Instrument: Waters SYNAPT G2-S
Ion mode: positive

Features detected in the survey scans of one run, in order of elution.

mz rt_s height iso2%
234.894 793 6.9e2 -
190.912 793 6.7e2 -
724.782 793 6.2e2 -
438.857 793 6.0e2 -
195.123 793 5.3e2 -
218.918 793 4.6e2 -
245.137 793 4.4e2 -
249.049 793 4.3e2 -
380.899 793 3.9e2 -
426.827 793 3.7e2 -
354.894 793 3.5e2 -
301.143 793 3.4e2 -
845.693 793 3.3e2 -
114.894 793 2.9e2 -
599.852 793 2.7e2 -
179.127 793 2.3e2 -
165.113 796 2.2e3 -
244.923 796 9.3e2 -
766.757 796 5.8e2 -
125.091 801 9.1e2 -
414.269 801 3.4e2 -
138.973 805 2.2e3 -
141.936 805 1.6e3 -
143.981 805 1.5e3 -
133.975 805 1.4e3 -
110.009 805 1.1e3 -
145.954 805 6.9e2 -
123.955 805 5.8e2 -
256.893 805 4.8e2 -
108.962 808 2.2e3 -
133.064 808 1.0e3 -
220.111 808 4.0e2 -
154.968 808 3.8e2 -
230.890 813 2.2e3 -
111.969 813 1.3e3 -
115.980 813 8.3e2 -
100.933 813 4.5e2 -
116.975 816 1.7e3 -
124.956 816 8.7e2 -
160.964 816 7.8e2 -
258.885 816 7.5e2 -
279.865 816 7.0e2 -
135.993 816 6.8e2 -
392.815 816 6.6e2 -
102.014 816 6.4e2 -
357.842 816 5.3e2 -
193.930 816 4.6e2 -
219.930 816 3.9e2 -
260.889 816 3.3e2 -
112.957 821 2.1e3 -
191.941 821 2.1e3 -
114.972 821 2.0e3 -
131.951 821 1.2e3 -
181.933 821 1.1e3 -
201.888 821 1.0e3 -
188.940 821 7.4e2 -
138.960 821 5.4e2 -
303.884 821 5.1e2 -
217.860 821 4.8e2 -
218.866 821 4.7e2 -
112.980 821 4.4e2 -
186.957 821 3.3e2 -
234.943 821 3.1e2 -
295.837 821 2.5e2 -
277.893 821 2.2e2 -
130.967 824 1.8e3 -
208.944 824 1.7e3 -
167.918 824 1.6e3 -
116.952 824 1.4e3 -
262.858 824 1.2e3 -
101.940 824 9.1e2 -
145.930 824 8.0e2 -
149.907 824 5.9e2 -
197.910 824 4.7e2 -
219.898 824 4.0e2 -
286.922 824 3.4e2 -
173.930 824 3.4e2 -
172.978 829 1.6e3 -
192.949 829 1.2e3 -
247.892 829 9.9e2 -
193.917 829 6.5e2 -
322.890 829 6.3e2 -
234.863 829 5.5e2 -
131.963 829 4.5e2 -
191.932 829 4.2e2 -
136.463 829 3.3e2 -
250.954 829 3.1e2 -
209.939 832 1.7e3 -
276.885 832 9.5e2 -
196.913 832 9.1e2 -
275.889 832 8.7e2 -
173.984 832 6.8e2 -
103.957 832 5.2e2 -
130.978 832 4.6e2 -
150.915 832 4.6e2 -
172.862 832 4.2e2 -
192.934 832 4.0e2 -
258.889 832 3.7e2 -
289.908 832 2.3e2 -
453.786 832 2.0e2 -
193.948 832 1.8e2 -
242.891 832 1.5e2 -
367.828 836 3.5e2 -
156.994 836 3.3e2 -
325.870 836 3.2e2 -
261.907 836 1.8e2 -
213.922 840 7.1e2 -
411.757 840 5.0e2 -
238.936 840 2.9e2 -
192.931 840 2.8e2 -
156.964 840 2.7e2 -
290.859 840 2.6e2 -
127.981 840 2.0e2 -
375.854 840 1.9e2 -
429.240 840 1.2e2 -
177.966 844 4.1e2 -
128.971 844 2.8e2 -
192.923 844 2.1e2 -
119.090 844 1.7e2 -
153.912 849 3.2e2 -
224.909 849 2.4e2 -
348.889 849 2.3e2 -
183.957 849 2.2e2 -
244.897 849 1.5e2 -
312.845 849 1.3e2 -
248.959 849 1.3e2 -
114.957 852 3.1e2 -
261.921 852 2.2e2 -
280.869 852 2.0e2 -
173.961 852 1.8e2 -
152.071 852 1.3e2 -
266.917 857 2.5e2 -
185.928 857 2.0e2 -
263.904 857 1.4e2 -
289.916 857 1.1e2 -
275.877 860 1.9e2 -
161.097 860 1.9e2 -
168.925 860 1.8e2 -
269.918 863 3.9e2 -
211.929 863 2.6e2 -
232.988 863 1.8e2 -
136.921 863 1.4e2 -
178.910 863 1.2e2 -
328.878 863 1.1e2 -
167.058 867 2.0e2 -
310.936 871 1.6e2 -
105.034 875 1.7e2 -
227.952 875 1.4e2 -
114.935 875 9.8e1 -
238.933 879 2.3e2 -
277.889 879 7.9e1 -
134.061 887 3.4e2 -
